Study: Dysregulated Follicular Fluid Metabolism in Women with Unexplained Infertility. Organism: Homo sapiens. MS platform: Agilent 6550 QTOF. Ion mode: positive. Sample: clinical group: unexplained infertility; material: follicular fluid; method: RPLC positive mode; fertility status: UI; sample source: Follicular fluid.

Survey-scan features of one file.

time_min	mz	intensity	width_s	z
8.37	488.350	6.6e3	21	-
8.37	340.187	6.6e3	19	-
8.37	608.839	6.5e3	11	-
8.37	540.355	6.2e3	25	-
8.37	441.258	5.5e3	28	-
8.37	524.459	5.5e3	31	-
8.37	620.374	5.0e3	11	-
8.37	356.261	5.0e3	16	-
8.37	506.312	5.0e3	15	-
8.37	323.251	4.8e3	22	-
8.37	299.252	4.6e3	22	-
8.37	634.373	4.4e3	18	-
8.37	896.603	4.3e3	18	-
8.37	371.251	4.3e3	19	-
8.37	501.382	4.2e3	25	-
8.37	307.258	4.1e3	28	-
8.37	191.103	4.0e3	11	-
8.37	207.170	3.7e3	48	-
8.37	333.274	3.7e3	15	-
8.37	319.280	3.7e3	11	-
8.37	409.336	3.6e3	18	-
8.37	454.368	3.5e3	21	-
8.42	550.268	1.6e4	18	1
8.42	476.306	1.1e4	32	1
8.42	344.217	1.1e4	25	-
8.42	600.271	7.9e3	18	-
8.42	504.433	7.2e3	13	-
8.42	408.362	6.7e3	21	-
8.42	548.269	6.3e3	13	-
8.42	324.285	6.3e3	15	-
8.42	363.301	6.2e3	30	-
8.42	533.362	5.8e3	25	1
8.42	466.346	5.4e3	25	-
8.42	594.255	5.4e3	18	-
8.42	476.268	5.1e3	36	-
8.42	449.142	5.0e3	18	-
8.42	538.296	4.7e3	20	-
8.42	866.592	4.4e3	18	-
8.42	514.295	3.9e3	39	-
8.42	604.284	3.8e3	20	-
